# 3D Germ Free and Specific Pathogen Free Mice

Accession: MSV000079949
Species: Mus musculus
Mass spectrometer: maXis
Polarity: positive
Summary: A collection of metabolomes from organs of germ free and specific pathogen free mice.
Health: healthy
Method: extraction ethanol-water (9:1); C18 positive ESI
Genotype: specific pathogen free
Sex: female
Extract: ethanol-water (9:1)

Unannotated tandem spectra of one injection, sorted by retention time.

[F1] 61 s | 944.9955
944.9863 | 100
781.4650 | 38
233.0645 | 38
203.0647 | 34
693.8004 | 31
830.9587 | 29
169.9869 | 28
495.2464 | 25
210.0409 | 24
529.1445 | 23
576.2210 | 23
432.6790 | 21
764.9328 | 21
938.9034 | 21
625.9547 | 20
897.8165 | 20
356.2033 | 19
427.8465 | 19
343.9341 | 18
651.1241 | 18
583.9386 | 17
350.0585 | 16
646.7490 | 16
764.6964 | 16
943.1902 | 16
766.7536 | 13

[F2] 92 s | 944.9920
944.9946 | 100
739.8469 | 78
294.0514 | 68
836.1301 | 56
790.5271 | 49
293.2101 | 47
628.6485 | 47
388.7046 | 46
770.5623 | 44
729.8726 | 43
517.0877 | 41
513.1446 | 39
939.6106 | 39
542.9654 | 38
675.3945 | 38
892.6247 | 38
782.6384 | 33
695.7656 | 31
695.9072 | 31
795.7446 | 29
860.2708 | 28
909.7449 | 28
703.8058 | 23

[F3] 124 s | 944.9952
400.8890 | 100
945.0003 | 81
529.7667 | 73
709.6556 | 58
642.7466 | 57
509.0146 | 52
412.9221 | 49
616.8029 | 45
683.1968 | 37
701.7979 | 36
615.9096 | 35
633.8425 | 35
736.7573 | 33
875.9846 | 33
826.9642 | 31
542.8634 | 28
550.7609 | 27
589.0899 | 27
744.8892 | 27

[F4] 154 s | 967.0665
922.0056 | 100
923.0139 | 23
543.3314 | 14
708.9515 | 12
684.2676 | 11
836.2220 | 10
601.6132 | 10
656.9147 | 10
675.9887 | 9
719.0595 | 9
864.7485 | 9
519.4907 | 9
923.1105 | 8
682.6514 | 8
577.8544 | 7
770.9319 | 7
771.8484 | 7
921.7455 | 7
672.7057 | 6
681.9972 | 6
873.0103 | 6
769.2495 | 6
784.0460 | 6
724.0093 | 6
768.9463 | 6
870.6625 | 6
892.4524 | 6
677.8402 | 5

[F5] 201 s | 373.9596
243.0865 | 100
359.1291 | 31
91.0915 | 13
219.9384 | 12
226.1518 | 11
321.0156 | 11
98.9986 | 11
129.1013 | 11
153.0486 | 11
172.0859 | 10
257.1065 | 10
213.1115 | 10
243.1710 | 10
291.0693 | 10
214.0993 | 10
264.9652 | 9
135.0193 | 9
243.1462 | 9
261.1415 | 9
227.0705 | 9
319.2231 | 9
265.9011 | 9
358.2320 | 9
315.1659 | 9
369.8831 | 9
155.0742 | 9
211.0013 | 9
112.9703 | 8

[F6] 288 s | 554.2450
554.2452 | 100
536.2378 | 24
148.0021 | 17
538.2745 | 12
484.2515 | 11
395.2632 | 10
462.2605 | 10
87.8984 | 8
149.0129 | 8
545.7754 | 8
429.3442 | 7
500.3153 | 7
520.2883 | 7
133.1044 | 7
117.9619 | 7
165.9754 | 7
341.2369 | 7
296.2401 | 7
518.5301 | 7
255.1070 | 7
485.2449 | 7
503.2616 | 7
182.0774 | 6
187.1414 | 6
529.7479 | 6
322.1062 | 6
236.1334 | 6
537.2320 | 6

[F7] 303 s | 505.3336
505.3322 | 100
462.9662 | 17
305.3380 | 15
297.8505 | 14
145.0983 | 12
301.3427 | 12
393.2007 | 12
266.9265 | 11
425.1862 | 11
295.8811 | 11
137.0364 | 11
332.8474 | 11
481.8240 | 11
397.9767 | 11
199.0846 | 10
214.8941 | 10
259.0706 | 10
185.1319 | 10
388.2068 | 10
393.1692 | 10
171.0745 | 10
320.7949 | 10
164.9323 | 10
316.8621 | 9
319.1912 | 9
323.0346 | 9
293.1350 | 8
503.2997 | 8

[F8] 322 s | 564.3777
564.3775 | 100
277.0926 | 29
406.8051 | 29
445.1977 | 25
303.1676 | 25
478.8139 | 25
97.9945 | 24
417.8404 | 24
128.0012 | 23
271.1129 | 22
293.0718 | 22
331.2645 | 22
139.0684 | 22
365.9371 | 20
498.3701 | 20
229.0730 | 20
434.1689 | 20
297.1717 | 19
231.8734 | 19
164.0019 | 18
414.8390 | 18
291.0729 | 17
413.1402 | 17
226.1161 | 16
452.8766 | 16
356.1321 | 16
259.1251 | 15
343.2120 | 15

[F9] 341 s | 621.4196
621.4158 | 100
303.0084 | 12
458.7928 | 11
269.0645 | 11
313.1930 | 11
190.0516 | 10
251.0957 | 10
100.0477 | 10
317.1418 | 9
184.0732 | 9
386.7709 | 9
315.2049 | 9
414.2318 | 9
268.1458 | 9
463.6552 | 9
299.2072 | 9
473.7642 | 9
118.0937 | 9
220.8622 | 9
412.1792 | 9
601.4521 | 9
136.0098 | 8
250.9603 | 8
341.9977 | 8
553.7598 | 8
373.0556 | 8
390.8001 | 8
444.9209 | 8

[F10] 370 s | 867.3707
453.1649 | 100
455.1642 | 20
454.1721 | 14
126.0588 | 11
437.1922 | 11
509.9124 | 9
453.0692 | 9
439.2039 | 9
460.1781 | 8
198.8970 | 8
491.1370 | 7
438.2012 | 7
743.0789 | 7
760.1033 | 7
454.5072 | 7
764.9996 | 7
274.9594 | 7
175.8710 | 6
251.1936 | 6
720.0838 | 6
196.0923 | 6
247.0772 | 6
846.4916 | 6
427.1442 | 6
796.3564 | 6
804.9904 | 6
449.8069 | 6
545.9993 | 6

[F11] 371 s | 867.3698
453.1677 | 100
454.1711 | 33
455.1726 | 20
452.1030 | 7
135.0079 | 6
157.1333 | 6
437.1917 | 6
622.8506 | 6
649.5936 | 5
167.8684 | 5
451.2749 | 5
370.1397 | 5
452.1575 | 5
453.2383 | 5
670.0017 | 5
335.2199 | 5
257.9745 | 5
551.1389 | 4
431.1383 | 4
453.0164 | 4
453.4632 | 4
453.8560 | 4
748.0121 | 4
401.1717 | 4
449.1660 | 4
456.1792 | 4
630.0149 | 4
340.9693 | 4

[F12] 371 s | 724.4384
437.1931 | 100
439.1982 | 31
287.0007 | 13
438.1982 | 13
387.0447 | 12
474.1235 | 12
489.0244 | 11
236.1581 | 11
484.7917 | 10
284.8428 | 10
165.1009 | 10
163.0690 | 10
311.1665 | 9
369.1536 | 9
441.1053 | 9
555.0003 | 9
364.1067 | 9
685.2300 | 9
162.0501 | 9
423.6999 | 9
616.0923 | 9
169.1224 | 9
307.1990 | 9
538.8970 | 9
337.1115 | 8
623.1483 | 8
327.1098 | 8
440.8924 | 8

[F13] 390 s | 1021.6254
520.3376 | 100
521.3403 | 28
184.0731 | 27
542.3180 | 16
361.2738 | 10
502.2933 | 8
524.2677 | 8
522.3474 | 8
185.0810 | 7
104.1049 | 7
882.5214 | 6
392.9684 | 6
425.3381 | 6
544.3735 | 6
283.0540 | 6
892.1732 | 6
543.3209 | 6
502.3326 | 6
568.3559 | 6
505.2991 | 5
680.9800 | 5
519.2143 | 5
526.3079 | 5
930.4321 | 5
194.0875 | 5
86.0982 | 5
385.2674 | 5
524.3316 | 5

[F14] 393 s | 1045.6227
568.3376 | 100
184.0733 | 58
544.3363 | 46
520.3349 | 45
569.3431 | 37
521.3383 | 30
546.3434 | 26
591.3292 | 22
566.3204 | 18
545.3488 | 17
478.2852 | 17
567.3262 | 15
386.2692 | 15
569.2618 | 14
508.2394 | 13
341.1273 | 13
175.1494 | 13
104.1025 | 12
403.0055 | 12
524.2955 | 12
531.2382 | 12
570.2534 | 12
522.3401 | 12
938.8008 | 12
147.0710 | 11
549.2880 | 11
565.6960 | 11
503.3129 | 11

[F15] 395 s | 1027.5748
526.2906 | 100
502.2901 | 76
527.2939 | 31
508.2774 | 25
520.3362 | 24
503.2962 | 22
385.2726 | 19
521.3396 | 18
524.2745 | 18
528.3010 | 12
361.2737 | 11
509.2813 | 10
484.2827 | 10
542.3167 | 10
522.3472 | 9
485.2686 | 8
527.3549 | 7
548.2765 | 7
362.2754 | 7
525.2708 | 7
549.2700 | 7
173.0170 | 7
504.2954 | 7
543.3159 | 6
550.3689 | 6
501.6059 | 6
384.1248 | 5
98.9868 | 5

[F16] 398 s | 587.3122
531.2473 | 100
104.1053 | 43
313.2731 | 24
86.0952 | 19
532.2487 | 18
407.2484 | 18
105.1190 | 13
587.3062 | 11
447.1628 | 11
184.0779 | 10
380.6809 | 9
479.3404 | 9
226.0384 | 9
337.2684 | 9
423.2376 | 9
478.7052 | 9
568.3337 | 9
557.8229 | 9
227.1252 | 9
503.1833 | 9
251.0989 | 9
424.7152 | 9
523.1488 | 9
220.0948 | 8
335.0779 | 8
422.1219 | 8
562.1129 | 8
385.2657 | 8

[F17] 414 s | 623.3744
184.0737 | 100
125.0020 | 11
397.0774 | 11
170.9395 | 10
586.3480 | 10
302.1060 | 9
433.9786 | 9
130.1058 | 8
277.1688 | 8
278.1924 | 8
86.0945 | 8
349.2410 | 8
109.1017 | 8
526.3638 | 8
176.9852 | 8
179.1417 | 8
397.3206 | 8
340.2906 | 7
439.3036 | 7
620.3605 | 7
183.8037 | 7
283.0139 | 7
341.2080 | 7
540.0143 | 7
603.2770 | 7
423.1150 | 7
559.6556 | 7
185.0752 | 6

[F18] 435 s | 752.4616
184.0723 | 100
349.2259 | 18
121.1023 | 15
366.1804 | 12
665.9888 | 12
343.1308 | 12
720.4070 | 12
381.1463 | 11
401.1555 | 11
140.0664 | 11
528.7650 | 11
387.1853 | 11
731.3068 | 11
490.3790 | 11
95.0844 | 11
249.0681 | 11
419.1904 | 10
629.3461 | 10
429.2497 | 10
201.1656 | 10
185.0724 | 10
489.3474 | 10
88.0383 | 10
448.8456 | 10
411.1627 | 9
716.4390 | 9
749.4422 | 9
355.1985 | 9

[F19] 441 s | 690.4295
184.0734 | 100
690.4374 | 14
349.2297 | 12
125.0008 | 11
592.5494 | 11
272.1481 | 10
131.0621 | 9
166.2010 | 9
198.0930 | 9
142.9490 | 8
217.0911 | 8
365.2057 | 8
123.1144 | 8
573.2189 | 8
185.0644 | 8
367.0216 | 8
442.8729 | 7
207.9948 | 7
407.2141 | 7
688.3961 | 7
376.2414 | 7
630.3779 | 7
686.3438 | 7
532.2906 | 7
594.2538 | 7
620.4020 | 6
515.3713 | 6
549.3810 | 6

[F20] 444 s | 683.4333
184.0736 | 100
683.4302 | 33
185.0814 | 23
465.2414 | 15
467.2488 | 12
508.3731 | 12
124.0713 | 12
333.2390 | 12
625.4174 | 12
294.1295 | 11
501.3158 | 11
105.0720 | 11
162.0500 | 11
175.0966 | 11
341.2977 | 11
213.1609 | 11
644.3750 | 11
554.2274 | 11
665.3270 | 11
362.2728 | 10
624.2895 | 10
325.4041 | 10
352.9990 | 10
375.1546 | 10
385.1734 | 10
291.2185 | 10
374.2466 | 10
485.4479 | 10

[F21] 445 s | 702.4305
184.0723 | 100
700.4047 | 19
461.2696 | 15
702.4338 | 15
342.3101 | 13
545.4087 | 13
360.1307 | 13
185.0697 | 12
467.2746 | 11
521.3339 | 11
109.0622 | 11
341.3021 | 11
367.2233 | 10
121.0629 | 10
547.3788 | 10
605.4070 | 10
141.8388 | 10
331.1811 | 10
122.0645 | 9
380.9832 | 9
645.3129 | 9
247.1393 | 9
247.2018 | 9
367.1395 | 9
389.2257 | 9
682.3341 | 9
655.3865 | 9
127.0515 | 9

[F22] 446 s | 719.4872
184.0730 | 100
719.4863 | 22
478.3396 | 19
145.9568 | 14
343.1896 | 11
133.0864 | 11
393.2559 | 10
131.0461 | 9
240.2413 | 9
617.3209 | 9
247.1987 | 9
463.3469 | 9
341.3031 | 9
441.2845 | 9
418.1653 | 9
641.3107 | 8
533.2264 | 8
184.0030 | 8
616.9357 | 8
698.0897 | 8
699.4927 | 8
89.0577 | 8
365.2527 | 8
495.2418 | 8
373.2305 | 7
447.4021 | 7
494.2381 | 7
655.1372 | 7

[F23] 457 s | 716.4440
184.0733 | 100
716.4471 | 16
159.1055 | 11
185.0741 | 9
185.1266 | 9
345.2368 | 9
123.9518 | 8
201.0698 | 8
155.0818 | 8
673.4174 | 8
513.4148 | 7
133.0632 | 7
324.2614 | 7
337.2831 | 7
136.0748 | 6
339.0816 | 6
347.9679 | 6
348.2238 | 6
340.1622 | 6
615.0417 | 6
341.3055 | 6
374.1392 | 6
439.3411 | 6
657.3376 | 6
365.1898 | 6
414.1227 | 6
587.2773 | 6
619.4352 | 6

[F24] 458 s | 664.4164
184.0715 | 100
664.4214 | 17
185.0792 | 14
523.3580 | 9
366.9646 | 8
341.3018 | 8
355.1575 | 7
342.3089 | 7
226.1520 | 7
153.1619 | 7
661.6307 | 6
217.1615 | 6
339.2353 | 6
166.0704 | 6
346.8971 | 6
662.4412 | 6
138.1137 | 6
242.1864 | 6
357.2435 | 6
363.1871 | 6
323.2564 | 6
324.2686 | 6
488.9453 | 5
646.3652 | 5
95.0825 | 5
183.7875 | 5
287.0208 | 5
622.9993 | 5

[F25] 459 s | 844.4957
184.0720 | 100
537.3876 | 19
519.3503 | 14
844.5071 | 13
341.1235 | 13
399.2470 | 12
567.3896 | 12
155.0224 | 11
591.2921 | 11
314.2775 | 11
342.3083 | 11
646.4360 | 11
385.1737 | 11
433.1714 | 11
311.2577 | 10
263.0856 | 10
453.3380 | 10
808.4678 | 10
249.9223 | 9
399.0762 | 9
707.5021 | 9
167.1069 | 9
706.4291 | 9
281.2143 | 9
332.2204 | 9
402.2634 | 9
658.4492 | 9
727.3615 | 9

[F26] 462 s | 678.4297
184.0734 | 100
341.3090 | 17
678.4218 | 16
124.9949 | 14
184.1057 | 11
86.0927 | 10
290.0802 | 10
377.2795 | 9
185.0820 | 9
351.3133 | 8
519.3706 | 8
314.2670 | 8
346.2459 | 8
399.2312 | 8
346.1090 | 8
325.1283 | 7
632.3172 | 7
161.0017 | 7
365.1201 | 7
411.3081 | 7
157.8842 | 6
407.2544 | 6
135.0472 | 6
415.1104 | 6
493.8233 | 6
584.3137 | 6
70.9695 | 6
342.3288 | 6

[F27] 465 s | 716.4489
184.0723 | 100
716.4443 | 31
439.3364 | 28
77.9945 | 14
714.3901 | 14
255.0518 | 14
676.3299 | 13
146.0794 | 12
173.0877 | 12
283.0227 | 12
323.1528 | 12
440.3444 | 12
124.9964 | 12
480.2592 | 12
49.9598 | 12
157.0312 | 12
177.0883 | 12
295.8745 | 12
435.2466 | 12
713.7125 | 12
203.1016 | 12
314.2775 | 11
688.1835 | 11
366.2918 | 11
385.1805 | 11
441.3391 | 11
533.3737 | 11
569.1287 | 11

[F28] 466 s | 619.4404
619.4371 | 100
481.3553 | 37
321.2395 | 28
477.3628 | 23
111.1209 | 17
138.9021 | 17
256.9697 | 16
85.0977 | 16
184.0719 | 16
158.0916 | 15
297.2437 | 14
169.0656 | 14
166.0857 | 14
537.1725 | 14
461.2487 | 13
164.9298 | 13
202.0378 | 13
225.0533 | 12
105.8908 | 12
212.1233 | 12
213.0856 | 12
321.1583 | 12
437.3000 | 12
462.8168 | 12
334.2416 | 12
478.3618 | 12
479.3696 | 12
293.2339 | 12

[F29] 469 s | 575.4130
575.4138 | 100
185.1213 | 16
275.1967 | 16
133.0656 | 15
266.2841 | 14
283.2649 | 14
573.4239 | 14
439.3287 | 14
123.1167 | 13
438.1629 | 13
239.1859 | 13
337.1006 | 13
107.9690 | 13
204.0745 | 13
339.2757 | 13
356.2261 | 13
295.1945 | 12
112.0490 | 12
397.2438 | 11
142.0237 | 11
279.0883 | 11
190.0709 | 11
436.3174 | 11
359.0380 | 10
570.7709 | 10
124.0161 | 10
349.2596 | 10
343.2122 | 10

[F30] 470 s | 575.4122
575.4098 | 100
124.0404 | 15
255.0772 | 12
292.2340 | 11
173.0746 | 11
289.1634 | 10
80.9467 | 10
186.1450 | 10
301.1394 | 10
343.2268 | 10
438.2918 | 10
277.2086 | 9
301.1843 | 9
259.1219 | 9
327.2213 | 9
437.6636 | 9
439.3432 | 9
273.1417 | 9
409.0938 | 9
99.9841 | 8
356.0793 | 8
347.2231 | 8
217.0766 | 8
271.1228 | 8
479.3927 | 8
202.9657 | 8
337.1252 | 7
155.1066 | 6
